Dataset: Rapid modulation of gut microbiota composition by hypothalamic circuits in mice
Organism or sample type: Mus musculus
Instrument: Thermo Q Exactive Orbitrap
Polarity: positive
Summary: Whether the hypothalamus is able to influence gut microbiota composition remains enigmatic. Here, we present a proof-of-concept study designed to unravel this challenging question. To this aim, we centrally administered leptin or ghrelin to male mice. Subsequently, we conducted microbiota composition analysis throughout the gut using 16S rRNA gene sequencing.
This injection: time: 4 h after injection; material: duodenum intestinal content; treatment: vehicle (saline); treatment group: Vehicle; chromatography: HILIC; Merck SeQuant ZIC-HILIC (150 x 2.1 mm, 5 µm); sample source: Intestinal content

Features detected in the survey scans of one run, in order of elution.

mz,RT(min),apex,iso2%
182.0303,11.51,1.8e5,-
187.1077,11.51,1.7e5,-
160.1331,11.51,1.6e5,-
156.1383,11.51,8.8e4,-
348.0701,11.57,1.5e6,-
176.0917,11.57,1.0e6,-
83.0578,11.57,5.6e5,-
179.0484,11.57,4.0e5,-
114.0620,11.57,3.5e5,-
66.0340,11.57,3.3e5,-
442.2295,11.57,3.0e5,-
83.0808,11.57,2.3e5,-
146.1177,11.57,1.8e5,-
440.3368,11.57,1.6e5,-
125.1074,11.57,1.1e5,-
130.1087,11.57,9.0e4,-
104.0529,11.57,8.7e4,-
124.0757,11.57,8.2e4,-
75.0998,11.57,8.0e4,-
62.0604,11.62,1.5e6,-
214.0062,11.62,1.3e6,-
144.0478,11.62,9.2e5,-
90.9746,11.62,6.3e5,-
370.0521,11.62,5.9e5,-
266.1088,11.62,1.6e5,-
114.0344,11.62,7.7e4,-
702.8637,11.67,1.6e6,-
240.9670,11.67,1.5e6,-
308.9543,11.67,1.2e6,-
199.9907,11.67,1.2e6,-
770.8508,11.67,1.2e6,-
376.9418,11.67,9.7e5,-
91.9800,11.67,8.0e5,-
444.9293,11.67,6.9e5,-
156.9638,11.67,2.9e5,-
191.1027,11.67,2.7e5,-
269.9935,11.67,2.6e5,-
92.9809,11.67,2.6e5,-
82.0264,11.67,2.6e5,-
224.9511,11.67,1.6e5,-
90.9540,11.67,1.5e5,-
146.1652,11.67,1.4e5,-
160.0344,11.67,1.4e5,-
217.1046,11.67,1.3e5,-
204.0356,11.67,1.2e5,-
122.0583,11.67,8.4e4,-
64.0180,11.72,4.8e5,-
90.9800,11.72,4.6e5,-
105.0469,11.72,3.1e5,-
176.0658,11.72,2.8e5,-
135.0028,11.72,2.5e5,-
132.0085,11.72,2.1e5,-
158.9732,11.72,2.1e5,-
105.0364,11.72,2.0e5,-
64.0190,11.72,1.5e5,-
242.9253,11.72,1.3e5,-
178.9457,11.72,1.3e5,-
175.9543,11.72,1.2e5,-
243.9415,11.72,1.1e5,-
77.0913,11.72,1.1e5,-
216.9225,11.72,1.1e5,-
64.0207,11.72,1.1e5,-
132.1432,11.72,9.5e4,-
377.3240,11.72,9.2e4,-
120.0905,11.72,8.8e4,-
148.9934,11.72,8.6e4,-
131.1624,11.72,8.2e4,-
90.9527,11.72,8.1e4,-
230.0957,11.78,1.4e6,-
252.0777,11.78,6.8e5,-
90.9734,11.78,3.5e5,-
64.0019,11.78,1.6e5,-
137.0514,11.78,1.2e5,-
105.0125,11.78,9.9e4,-
278.2589,11.78,6.3e4,-
325.0430,11.83,1.8e5,-
140.0682,11.88,1.9e5,-
76.0569,11.88,1.3e5,-
342.0694,11.88,8.1e4,-
106.9506,11.88,7.2e4,-
209.9461,11.88,5.5e4,-
77.0427,11.94,1.3e6,-
79.0431,11.94,1.2e6,-
374.2032,11.94,7.6e5,-
77.0364,11.94,1.9e5,-
173.0785,11.94,1.3e5,-
118.0692,11.94,6.5e4,-
79.9898,11.99,1.6e6,-
150.0138,11.99,1.1e6,-
177.0247,11.99,9.0e5,-
191.1026,11.99,6.3e5,-
166.0534,11.99,5.3e5,-
306.0929,11.99,2.7e5,-
217.1547,11.99,1.9e5,-
83.0399,11.99,1.6e5,-
123.0917,11.99,8.5e4,-
132.0941,11.99,7.9e4,-
254.0691,11.99,7.6e4,-
328.0748,11.99,6.3e4,-
81.0251,11.99,5.5e4,-
269.1071,11.99,3.8e4,-
110.0570,12.04,1.0e6,-
60.0447,12.04,3.4e5,-
116.0342,12.04,1.9e5,-
158.0812,12.04,5.9e4,-
601.3336,12.04,5.8e4,-
349.1712,12.04,5.5e4,-
95.0567,12.04,5.5e4,-
98.0713,12.04,4.6e4,-
170.0924,12.10,1.1e6,-
367.1432,12.10,6.3e5,-
139.0552,12.10,5.0e5,-
178.0087,12.10,4.8e5,-
88.0394,12.10,4.8e5,-
114.0624,12.10,4.7e5,-
173.0210,12.10,3.8e5,-
164.0918,12.10,3.7e5,-
203.1027,12.10,3.3e5,-
216.9848,12.10,1.6e5,-
347.1923,12.10,1.6e5,-
123.0988,12.10,7.1e4,-
110.0715,12.10,6.3e4,-
357.2128,12.10,5.5e4,-
150.0522,12.10,5.1e4,-
100.0394,12.10,4.2e4,-
83.0580,12.15,4.1e5,-
434.2245,12.15,1.0e5,-
369.2130,12.15,9.8e4,-
166.0922,12.15,7.4e4,-
171.1128,12.15,4.9e4,-
104.0706,12.21,2.0e6,-
74.0601,12.21,1.7e6,-
133.0317,12.21,4.7e5,-
244.1291,12.21,2.7e5,-
306.1293,12.21,7.8e4,-
73.0842,12.21,5.1e4,-
131.0493,12.21,5.1e4,-
80.9931,12.21,4.0e4,-
139.1191,12.26,2.1e6,-
76.0757,12.26,3.4e5,-
221.1132,12.26,3.0e5,-
329.2177,12.26,1.7e5,-
166.0805,12.26,1.7e5,-
166.1226,12.26,4.9e4,-
75.0757,12.26,4.6e4,-
166.0727,12.26,4.4e4,-
109.0718,12.26,3.8e4,-
114.0985,12.31,2.4e5,-
249.1078,12.31,8.4e4,-
437.1335,12.37,6.9e5,-
319.1609,12.37,6.1e5,-
204.0979,12.37,4.8e5,-
121.0648,12.37,2.6e5,-
341.1427,12.37,2.4e5,-
349.0541,12.37,1.5e5,-
253.1215,12.37,1.5e5,-
407.2649,12.37,1.5e5,-
119.0832,12.37,6.5e4,-
532.3236,12.37,6.1e4,-
95.0635,12.37,5.0e4,-
472.3488,12.37,4.8e4,-
208.1191,12.37,4.4e4,-
205.0819,12.42,4.0e5,-
166.0933,12.42,1.1e5,-
133.1052,12.47,1.9e6,-
177.0869,12.47,1.5e6,-
247.1650,12.47,4.8e5,-
150.0759,12.47,4.1e5,-
152.0221,12.47,2.7e5,-
107.9669,12.47,1.8e5,-
229.1182,12.47,1.6e5,-
430.3024,12.47,1.6e5,-
302.0632,12.47,1.4e5,-
179.1035,12.47,1.2e5,-
118.0820,12.47,9.1e4,-
496.3394,12.47,7.3e4,-
135.0916,12.47,7.0e4,-
178.1226,12.47,6.4e4,-
143.1179,12.47,6.4e4,-
146.0601,12.47,6.2e4,-
787.6019,12.47,5.5e4,-
179.0638,12.47,5.5e4,-
186.9810,12.47,4.9e4,-
185.1285,12.47,4.7e4,-
425.2503,12.47,4.6e4,-
132.0657,12.53,6.6e5,-
204.0866,12.53,4.1e5,-
186.0761,12.53,8.9e4,-
344.2275,12.53,8.9e4,-
114.0755,12.53,8.3e4,-
138.0548,12.53,7.7e4,-
469.2223,12.53,6.1e4,-
138.9953,12.53,5.2e4,-
213.1233,12.53,4.8e4,-
112.0230,12.53,3.7e4,-
504.3187,12.53,3.3e4,-
640.4388,12.58,1.1e6,-
67.0418,12.58,4.7e5,-
401.2866,12.58,3.2e5,-
121.0648,12.58,3.0e5,-
114.0331,12.58,2.7e5,-
113.0709,12.58,2.6e5,-
116.1069,12.58,1.9e5,-
132.0615,12.58,6.9e4,-
141.9584,12.58,4.3e4,-
406.2948,12.58,3.6e4,-
74.0601,12.63,1.8e6,-
107.0493,12.63,8.0e4,-
121.0761,12.63,7.3e4,-
154.0862,12.63,7.1e4,-
388.2538,12.63,6.6e4,-
137.0709,12.63,6.2e4,-
132.1429,12.63,6.2e4,-
172.1331,12.63,5.9e4,-
129.1023,12.69,2.8e5,-
238.0449,12.74,1.4e6,-
198.0525,12.74,7.0e5,-
498.3397,12.74,2.8e5,-
122.0812,12.74,1.6e5,-
98.9842,12.74,1.0e5,-
281.1063,12.74,7.1e4,-
610.3551,12.79,4.8e5,-
453.2819,12.79,3.0e5,-
248.1239,12.79,2.9e5,-
249.6733,12.79,2.4e5,-
110.0577,12.79,1.3e5,-
470.3332,12.79,1.0e5,-
146.0923,12.79,9.4e4,-
133.0990,12.79,8.2e4,-
355.2834,12.79,5.3e4,-
175.1163,12.79,5.2e4,-
126.1278,12.79,4.2e4,-
100.0757,12.85,1.6e6,-
276.1187,12.85,6.1e5,-
234.1082,12.85,2.8e5,-
235.0924,12.85,1.8e5,-
113.1073,12.85,1.4e5,-
192.1019,12.85,1.3e5,-
151.0964,12.85,1.2e5,-
133.0738,12.85,1.1e5,-
209.0920,12.85,7.4e4,-
134.0270,12.85,7.2e4,-
118.0912,12.85,6.9e4,-
300.2014,12.85,6.7e4,-
191.1024,12.85,6.4e4,-
156.0656,12.85,5.3e4,-
172.0966,12.85,4.7e4,-
144.9822,12.90,1.1e6,-
67.0418,12.90,5.2e5,-
83.0579,12.90,4.7e5,-
121.0648,12.90,3.4e5,-
169.0608,12.90,2.7e5,-
122.0271,12.90,2.2e5,-
190.1436,12.90,1.3e5,-
153.0658,12.90,1.3e5,-
194.0481,12.90,1.3e5,-
140.0106,12.90,1.3e5,-
123.0995,12.90,9.6e4,-
100.1121,12.90,8.3e4,-
782.5692,12.90,8.3e4,-
151.0865,12.90,7.9e4,-
132.0715,12.90,7.8e4,-
271.0745,12.90,7.1e4,-
102.1278,12.90,6.2e4,-
228.1957,12.90,5.6e4,-
182.0924,12.90,5.0e4,-
124.0868,12.90,5.0e4,-
324.2893,12.90,4.7e4,-
300.2893,12.90,4.4e4,-
97.0635,12.90,4.3e4,-
188.1281,12.90,3.7e4,-
195.1128,12.90,3.7e4,-
127.0615,12.90,3.6e4,-
303.1448,12.96,1.7e6,-
169.0971,12.96,1.1e6,-
207.0975,12.96,8.6e5,-
72.0809,12.96,8.5e5,-
177.0869,12.96,5.5e5,-
152.0705,12.96,2.5e5,-
81.0423,12.96,1.5e5,-
106.0685,12.96,1.2e5,-
124.0758,12.96,9.3e4,-
240.9247,12.96,9.2e4,-
373.3137,12.96,7.8e4,-
234.9564,12.96,7.7e4,-
181.1335,12.96,6.9e4,-
262.9066,12.96,6.3e4,-
784.5811,12.96,6.1e4,-
432.2794,12.96,4.7e4,-
140.0704,12.96,4.6e4,-
210.1236,12.96,4.6e4,-
183.0844,12.96,4.6e4,-
147.1153,12.96,4.1e4,-
130.0610,12.96,4.0e4,-
104.0706,13.01,2.0e6,-
218.1134,13.01,1.3e6,-
350.7335,13.01,1.0e6,-
700.4601,13.01,6.2e5,-
252.1440,13.01,1.4e5,-
264.0968,13.01,1.4e5,-
97.0760,13.01,8.0e4,-
154.0723,13.01,3.9e4,-
406.2946,13.01,3.4e4,-
258.1098,13.06,1.9e6,-
133.0607,13.06,1.4e6,-
517.7746,13.06,5.1e5,-
343.2085,13.06,3.0e5,-
457.2765,13.06,2.4e5,-
439.2659,13.06,2.4e5,-
81.0428,13.06,1.7e5,-
132.1072,13.06,1.5e5,-
278.1345,13.06,1.5e5,-
114.0558,13.06,1.1e5,-
272.1253,13.06,1.1e5,-
306.2788,13.06,1.0e5,-
357.3552,13.06,9.2e4,-
114.0514,13.06,7.8e4,-
84.0664,13.06,7.4e4,-
783.5710,13.06,6.8e4,-
282.2788,13.06,5.7e4,-
444.3175,13.06,5.5e4,-
269.1070,13.06,4.2e4,-
199.0011,13.06,3.4e4,-
192.1083,13.06,3.2e4,-
115.0632,13.12,1.4e6,-
79.9897,13.12,1.1e6,-
86.0962,13.12,6.2e5,-
142.9480,13.12,2.9e5,-
759.5722,13.12,1.0e5,-
204.1231,13.12,9.1e4,-
154.0586,13.12,5.8e4,-
634.5389,13.12,5.5e4,-
158.0964,13.12,5.0e4,-
167.1179,13.12,4.7e4,-
167.0127,13.12,4.5e4,-
87.0553,13.12,4.2e4,-
114.0621,13.17,9.4e5,-
136.0618,13.17,8.7e5,-
266.1596,13.17,2.8e5,-
430.3022,13.17,2.6e5,-
157.0607,13.17,2.6e5,-
204.0978,13.17,2.2e5,-
229.1545,13.17,1.2e5,-
166.0941,13.17,1.1e5,-
156.0768,13.17,1.0e5,-
472.7689,13.17,9.0e4,-
469.2768,13.17,7.4e4,-
348.3103,13.17,7.1e4,-
425.3368,13.17,6.8e4,-
140.0705,13.17,6.6e4,-
146.0965,13.17,5.8e4,-
165.1021,13.17,5.2e4,-
145.9854,13.17,5.0e4,-
374.3262,13.17,4.7e4,-
73.0842,13.17,4.5e4,-
158.0679,13.17,4.2e4,-
212.1030,13.17,4.0e4,-
292.2268,13.17,3.3e4,-
248.1239,13.22,6.8e5,-
570.3359,13.22,1.8e5,-
368.2286,13.22,1.1e5,-
601.3336,13.22,9.8e4,-
224.1129,13.22,7.4e4,-
158.9219,13.22,6.4e4,-
256.1752,13.22,5.5e4,-
186.9810,13.22,4.9e4,-
127.0504,13.22,4.1e4,-
227.1250,13.28,2.1e6,-
79.9898,13.28,1.0e6,-
373.2807,13.28,3.5e5,-
90.0580,13.28,1.6e5,-
107.9670,13.28,9.8e4,-
131.1204,13.28,6.7e4,-
183.9886,13.28,5.4e4,-
156.1018,13.28,4.3e4,-
115.0632,13.33,1.6e6,-
114.0341,13.33,3.6e5,-
127.0325,13.33,7.9e4,-
114.0625,13.38,1.1e6,-
86.0712,13.38,7.1e5,-
81.0643,13.38,6.5e4,-
258.1285,13.44,2.0e6,-
257.9988,13.44,1.5e6,-
258.2197,13.44,1.3e6,-
131.0815,13.44,1.2e6,-
371.1687,13.44,1.1e6,-
84.0574,13.44,8.1e5,-
132.0656,13.44,6.4e5,-
110.0270,13.44,5.4e5,-
117.0658,13.44,5.4e5,-
258.1403,13.44,5.2e5,-
121.0648,13.44,3.8e5,-
166.0264,13.44,2.8e5,-
173.1285,13.44,1.8e5,-
224.0117,13.44,1.1e5,-
195.0876,13.44,8.9e4,-
75.0554,13.44,8.6e4,-
159.1128,13.44,8.4e4,-
133.1077,13.44,7.8e4,-
98.9809,13.44,7.5e4,-
